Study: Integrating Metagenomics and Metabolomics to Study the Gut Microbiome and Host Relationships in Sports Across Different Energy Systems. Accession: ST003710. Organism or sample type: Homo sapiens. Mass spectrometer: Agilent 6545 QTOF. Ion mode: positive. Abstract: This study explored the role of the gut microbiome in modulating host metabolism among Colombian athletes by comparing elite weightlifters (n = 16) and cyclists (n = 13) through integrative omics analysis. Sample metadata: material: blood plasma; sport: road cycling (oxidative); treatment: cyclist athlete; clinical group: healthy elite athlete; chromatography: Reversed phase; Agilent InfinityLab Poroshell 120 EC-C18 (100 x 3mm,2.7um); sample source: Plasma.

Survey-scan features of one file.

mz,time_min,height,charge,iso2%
632.312,11.81,1.1e3,-,-
240.269,11.83,5.1e3,-,-
616.464,11.83,2.8e3,1,-
221.117,11.83,1.8e3,-,-
117.935,11.83,1.4e3,-,-
572.438,11.85,3.7e3,1,-
316.286,11.85,3.2e3,-,-
321.242,11.85,1.2e3,-,-
706.537,11.85,1.1e3,-,-
333.147,11.86,1.9e3,-,-
93.956,11.86,1.8e3,-,-
106.992,11.86,1.1e3,-,-
118.122,11.86,1.1e3,-,-
135.044,11.88,6.0e3,-,-
581.308,11.88,4.6e3,1,-
528.411,11.88,4.4e3,1,-
484.385,11.88,3.0e3,1,-
440.359,11.88,2.7e3,1,-
161.096,11.88,2.2e3,-,-
423.333,11.88,1.4e3,-,-
128.951,11.88,1.2e3,-,-
379.306,11.90,1.9e3,-,-
335.280,11.90,1.4e3,-,-
396.333,11.90,1.3e3,-,-
501.355,11.90,1.1e3,-,-
568.428,11.91,1.3e3,-,-
265.253,11.91,1.1e3,-,-
118.107,11.91,1.0e3,-,-
283.264,11.93,3.3e3,-,-
431.316,11.93,2.4e3,-,-
447.347,11.93,2.2e3,-,-
585.373,11.93,1.1e3,-,-
540.367,11.94,6.1e3,1,-
440.312,11.94,1.6e3,-,-
428.374,11.96,7.3e3,-,-
194.118,11.96,4.4e3,-,-
219.175,11.96,2.9e3,-,-
158.154,11.96,1.2e3,-,-
502.290,11.98,4.4e3,-,-
462.298,11.98,2.7e3,-,-
207.175,11.98,2.0e3,-,-
536.227,11.98,1.9e3,-,-
339.346,11.98,1.9e3,-,-
532.336,11.98,1.9e3,-,-
904.481,11.98,1.2e3,-,-
547.160,11.99,2.5e3,1,-
669.203,11.99,2.0e3,-,-
600.432,11.99,1.5e3,-,-
308.296,11.99,1.5e3,-,-
634.307,12.01,1.4e3,-,-
688.486,12.01,1.3e3,-,-
485.265,12.03,5.2e3,1,-
644.263,12.03,3.9e3,1,40
611.245,12.03,3.7e3,1,49
679.231,12.03,2.6e3,-,-
367.285,12.03,2.2e3,-,-
85.943,12.03,2.1e3,-,-
627.261,12.03,2.0e3,-,-
660.237,12.03,2.0e3,-,-
831.334,12.03,1.8e3,-,-
787.660,12.03,1.4e3,-,-
644.458,12.03,1.4e3,1,-
227.200,12.03,1.3e3,-,-
690.264,12.03,1.3e3,-,-
633.315,12.03,1.2e3,-,-
582.287,12.03,1.1e3,-,-
59.931,12.03,1.1e3,-,-
195.122,12.03,1.1e3,-,-
541.330,12.04,4.1e3,-,-
576.275,12.04,3.8e3,1,-
572.372,12.04,3.5e3,-,-
1034.686,12.04,3.4e3,-,-
1027.670,12.04,3.1e3,1,-
1017.688,12.04,3.0e3,1,-
1056.615,12.04,2.5e3,-,-
590.332,12.04,2.5e3,1,65
437.327,12.04,2.3e3,-,-
552.319,12.04,1.9e3,-,-
925.617,12.04,1.6e3,-,-
593.278,12.04,1.2e3,-,-
661.263,12.04,1.1e3,-,-
564.324,12.06,7.4e3,1,35
1087.669,12.06,5.9e3,1,29
550.315,12.06,5.7e3,2,-
1081.658,12.06,5.5e3,1,-
548.813,12.06,5.4e3,2,-
125.000,12.06,4.9e3,-,-
578.276,12.06,4.7e3,1,69
1025.688,12.06,4.7e3,1,-
809.989,12.06,4.7e3,-,-
867.358,12.06,4.3e3,1,-
811.490,12.06,4.0e3,2,-
533.342,12.06,3.5e3,-,-
617.278,12.06,3.4e3,1,40
794.014,12.06,3.2e3,2,-
639.435,12.06,3.0e3,-,-
805.009,12.06,2.5e3,2,-
820.977,12.06,2.4e3,-,-
258.111,12.06,2.4e3,-,-
624.282,12.06,2.3e3,-,-
604.272,12.06,1.4e3,-,-
626.278,12.06,1.4e3,-,-
560.804,12.06,1.3e3,-,-
714.346,12.06,1.3e3,-,-
810.655,12.06,1.3e3,-,-
1092.599,12.06,1.2e3,-,-
501.238,12.06,1.1e3,-,-
606.308,12.08,3.1e3,1,-
605.277,12.08,2.6e3,1,-
689.260,12.08,2.3e3,-,-
796.525,12.08,2.1e3,-,-
240.100,12.08,2.1e3,-,-
559.801,12.08,1.8e3,-,-
889.339,12.08,1.7e3,-,-
614.251,12.08,1.4e3,-,-
660.307,12.09,3.2e3,1,-
632.312,12.09,2.6e3,-,-
642.301,12.09,2.1e3,-,-
365.135,12.09,1.5e3,-,-
785.652,12.09,1.5e3,-,-
681.230,12.09,1.3e3,-,-
806.600,12.09,1.2e3,-,-
502.371,12.09,1.1e3,-,-
832.336,12.09,1.1e3,-,-
277.180,12.11,2.7e3,-,-
417.337,12.11,2.1e3,-,-
161.096,12.11,1.1e3,-,-
476.375,12.13,4.3e3,-,-
505.391,12.13,1.1e3,-,-
73.945,12.14,2.4e3,-,-
105.034,12.16,3.8e3,-,-
414.358,12.16,2.5e3,1,-
530.324,12.18,2.1e3,-,-
325.145,12.18,1.9e3,-,-
392.315,12.18,1.3e3,-,-
249.185,12.18,1.1e3,-,-
288.254,12.18,1.1e3,-,-
421.233,12.19,5.6e3,-,-
399.271,12.19,4.4e3,-,-
365.137,12.19,2.7e3,1,-
77.039,12.19,2.3e3,-,-
467.278,12.19,1.8e3,-,-
787.654,12.19,1.5e3,-,-
548.371,12.21,6.9e3,1,-
398.364,12.21,6.6e3,1,-
163.075,12.21,4.9e3,-,-
437.206,12.21,1.5e3,-,-
796.581,12.21,1.3e3,-,-
560.312,12.23,2.8e3,1,-
689.264,12.23,1.1e3,-,-
609.274,12.24,1.2e3,-,-
62.929,12.24,1.2e3,-,-
511.401,12.26,3.3e3,-,-
539.248,12.26,1.7e3,-,-
548.312,12.26,1.6e3,-,-
492.344,12.26,1.1e3,-,-
599.246,12.26,1.1e3,-,-
632.261,12.26,1.1e3,-,-
416.374,12.27,2.1e3,1,-
112.100,12.27,1.2e3,-,-
534.291,12.27,1.2e3,-,-
109.101,12.31,2.1e3,-,-
452.375,12.32,5.7e3,1,13
414.358,12.32,3.4e3,-,-
219.174,12.32,1.7e3,-,-
118.097,12.32,1.1e3,-,-
358.369,12.34,3.3e3,-,-
468.309,12.34,1.7e3,-,-
458.349,12.34,1.5e3,-,-
279.093,12.34,1.3e3,-,-
299.111,12.34,1.1e3,-,-
309.327,12.36,5.9e3,-,-
385.380,12.36,1.8e3,-,-
89.940,12.36,1.3e3,-,-
79.938,12.36,1.2e3,-,-
84.946,12.36,1.1e3,-,-
281.173,12.37,5.3e3,-,-
111.044,12.37,4.8e3,-,-
83.049,12.37,2.6e3,-,-
271.264,12.37,2.2e3,-,-
332.349,12.37,1.0e3,-,-
369.385,12.39,5.7e3,1,-
464.314,12.39,4.8e3,1,-
129.055,12.39,2.4e3,-,-
544.388,12.39,2.3e3,-,-
440.410,12.39,2.1e3,-,-
98.972,12.39,1.2e3,-,-
395.241,12.39,1.1e3,-,-
522.876,12.41,2.0e3,-,-
787.664,12.41,1.4e3,-,-
104.107,12.42,6.3e3,-,-
530.358,12.42,5.3e3,1,-
492.347,12.42,2.7e3,-,-
632.264,12.42,1.9e3,-,-
609.273,12.42,1.8e3,-,-
648.306,12.42,1.7e3,-,-
500.362,12.44,5.3e3,2,-
297.083,12.44,2.7e3,-,-
360.365,12.44,2.5e3,-,-
491.849,12.44,1.8e3,-,-
905.499,12.44,1.3e3,-,-
797.623,12.44,1.2e3,-,-
570.354,12.46,4.5e3,-,-
355.069,12.46,2.8e3,-,-
768.551,12.46,1.1e3,-,-
506.362,12.47,6.6e3,1,-
478.348,12.47,4.2e3,2,-
469.835,12.47,2.8e3,2,-
585.375,12.47,1.5e3,-,-
568.428,12.47,1.3e3,-,-
165.054,12.47,1.3e3,-,-
938.664,12.47,1.1e3,-,-
443.205,12.49,3.9e3,-,-
459.179,12.49,3.4e3,-,-
421.225,12.49,2.8e3,-,-
319.285,12.49,2.7e3,-,-
341.266,12.49,2.7e3,-,-
572.449,12.49,1.4e3,-,-
273.222,12.49,1.4e3,-,-
549.415,12.49,1.3e3,-,-
263.237,12.49,1.2e3,-,-
447.346,12.49,1.2e3,-,-
249.185,12.49,1.1e3,-,-
447.823,12.51,3.6e3,2,-
456.336,12.51,2.9e3,2,-
894.636,12.51,2.1e3,1,-
548.335,12.52,3.2e3,-,-
273.185,12.52,2.8e3,-,-
434.322,12.52,2.4e3,2,-
652.412,12.52,1.2e3,-,-
386.364,12.52,1.2e3,-,-
904.504,12.52,1.1e3,-,-
850.612,12.54,3.7e3,1,-
425.809,12.54,3.6e3,2,-
226.044,12.54,2.5e3,-,-
149.059,12.54,2.1e3,-,-
140.068,12.54,1.3e3,-,-
115.964,12.54,1.1e3,-,-
371.101,12.56,6.7e3,1,-
297.083,12.56,5.9e3,1,-
411.094,12.56,3.7e3,-,-
207.033,12.56,3.6e3,-,-
282.052,12.56,2.8e3,-,-
209.012,12.56,2.6e3,-,-
357.068,12.56,2.3e3,-,-
283.049,12.56,1.6e3,-,-
327.198,12.56,1.6e3,-,-
151.025,12.56,1.6e3,-,-
87.936,12.56,1.5e3,-,-
403.797,12.56,1.4e3,-,-
239.201,12.56,1.2e3,-,-
369.352,12.56,1.1e3,-,-
324.363,12.57,4.1e3,-,-
117.935,12.57,1.4e3,-,-
102.955,12.59,1.4e3,-,-
788.555,12.59,1.0e3,-,-
399.178,12.60,3.1e3,-,-
185.095,12.60,2.2e3,-,-
437.195,12.60,1.2e3,-,-
718.567,12.62,4.8e3,1,-
68.997,12.62,3.8e3,-,-
157.013,12.62,3.6e3,-,-
497.344,12.62,3.3e3,-,-
795.664,12.62,2.0e3,-,-
150.050,12.62,1.7e3,-,-
57.070,12.62,1.6e3,-,-
820.617,12.62,1.4e3,-,-
820.583,12.62,1.3e3,1,-
95.086,12.62,1.2e3,-,-
885.499,12.62,1.1e3,-,-
817.589,12.62,1.1e3,-,-
705.590,12.64,7.5e3,1,-
360.363,12.64,7.0e3,-,-
757.622,12.64,6.9e3,-,-
811.667,12.64,6.8e3,1,-
191.143,12.64,6.5e3,-,-
813.684,12.64,6.2e3,1,-
732.605,12.64,5.8e3,-,-
731.605,12.64,5.7e3,-,-
706.539,12.64,4.7e3,1,-
306.091,12.64,4.5e3,-,-
496.375,12.64,4.3e3,1,-
687.543,12.64,3.8e3,1,-
772.617,12.64,3.7e3,1,-
291.068,12.64,3.4e3,-,-
818.604,12.64,2.9e3,1,-
701.559,12.64,2.6e3,1,-
689.559,12.64,2.3e3,-,-
520.338,12.64,2.3e3,-,-
730.540,12.64,2.2e3,-,-
799.669,12.64,2.0e3,-,-
715.576,12.64,1.8e3,-,-
798.602,12.64,1.8e3,-,-
165.091,12.64,1.8e3,-,-
717.590,12.64,1.5e3,-,-
720.592,12.64,1.5e3,-,-
96.938,12.64,1.4e3,-,-
822.637,12.64,1.4e3,-,-
544.338,12.64,1.2e3,-,-
243.007,12.64,1.2e3,-,-
184.086,12.64,1.2e3,-,-
496.422,12.64,1.1e3,-,-
355.285,12.65,3.9e3,-,-
809.651,12.65,3.8e3,-,-
395.277,12.65,3.6e3,-,-
770.570,12.65,2.7e3,1,-
781.622,12.65,1.5e3,-,-
568.389,12.65,1.5e3,2,-
221.154,12.65,1.3e3,-,-
546.369,12.67,1.8e3,2,-
272.260,12.67,1.3e3,-,-
249.185,12.67,1.2e3,-,-
447.345,12.67,1.1e3,-,-
163.112,12.67,1.1e3,-,-
301.216,12.69,3.4e3,-,-
93.956,12.69,2.0e3,-,-
149.047,12.70,4.3e3,-,-
149.059,12.70,2.7e3,-,-
546.376,12.70,2.2e3,2,-
209.153,12.70,1.7e3,-,-
416.371,12.70,1.2e3,-,-
385.293,12.72,6.7e3,1,-
363.312,12.72,6.1e3,1,-
503.205,12.72,3.7e3,1,-
380.338,12.72,2.8e3,-,-
540.427,12.72,2.6e3,-,-
569.428,12.72,2.3e3,-,-
122.054,12.72,1.7e3,-,-
401.267,12.72,1.3e3,-,-
524.367,12.74,5.6e3,2,-
487.232,12.74,4.1e3,1,-
465.250,12.74,3.9e3,1,-
460.295,12.74,1.5e3,-,-
177.128,12.74,1.5e3,-,-
883.496,12.74,1.4e3,-,-
515.848,12.74,1.4e3,-,-
84.946,12.74,1.3e3,-,-
536.372,12.75,5.8e3,1,-
472.325,12.75,1.8e3,-,-
883.501,12.75,1.1e3,-,-
860.508,12.75,1.1e3,-,-
525.398,12.77,3.3e3,1,-
133.086,12.77,2.7e3,-,-
493.836,12.77,1.4e3,-,-
503.343,12.77,1.3e3,-,-
570.427,12.77,1.3e3,-,-
112.100,12.77,1.2e3,-,-
102.947,12.77,1.2e3,-,-
79.939,12.77,1.1e3,-,-
502.348,12.79,4.2e3,2,-
481.374,12.79,3.2e3,-,-
288.254,12.79,1.4e3,-,-
283.176,12.79,1.2e3,-,-
327.202,12.79,1.1e3,-,-
480.335,12.80,4.3e3,2,-
191.144,12.80,3.5e3,-,-
161.096,12.80,2.9e3,-,-
471.823,12.80,2.8e3,-,-
942.636,12.80,2.0e3,1,-
406.330,12.80,1.7e3,-,-
123.117,12.80,1.3e3,-,-
283.263,12.80,1.2e3,-,-
437.348,12.82,6.2e3,1,-
395.277,12.82,3.4e3,-,-
305.269,12.82,3.4e3,-,-
534.393,12.82,3.1e3,-,-
449.809,12.82,2.7e3,2,-
355.285,12.82,2.4e3,-,-
482.375,12.82,1.9e3,-,-
884.499,12.82,1.8e3,-,-
860.497,12.82,1.6e3,-,-
135.117,12.82,1.6e3,-,-
135.080,12.82,1.5e3,-,-
95.952,12.82,1.2e3,-,-
482.325,12.84,6.7e3,1,-
341.306,12.84,5.2e3,1,-
898.610,12.84,4.2e3,1,23
311.295,12.84,3.5e3,-,-
458.322,12.84,3.5e3,2,-
239.149,12.84,1.4e3,-,-
772.468,12.84,1.3e3,-,-
496.376,12.85,3.4e3,-,-
366.322,12.85,1.5e3,-,-
151.097,12.85,1.4e3,-,-
115.964,12.85,1.3e3,-,-
338.363,12.85,1.1e3,-,-
195.123,12.87,2.4e3,-,-
279.094,12.87,1.1e3,-,-
531.258,12.89,4.6e3,-,-
547.233,12.89,2.5e3,-,-
228.232,12.89,1.9e3,-,-
227.201,12.89,1.6e3,-,-
445.293,12.89,1.6e3,-,-
102.955,12.89,1.4e3,-,-
427.390,12.89,1.2e3,-,-
429.319,12.90,7.3e3,1,-
424.364,12.90,5.8e3,1,-
407.336,12.90,3.1e3,-,-
573.408,12.90,1.5e3,-,-
158.154,12.90,1.3e3,-,-
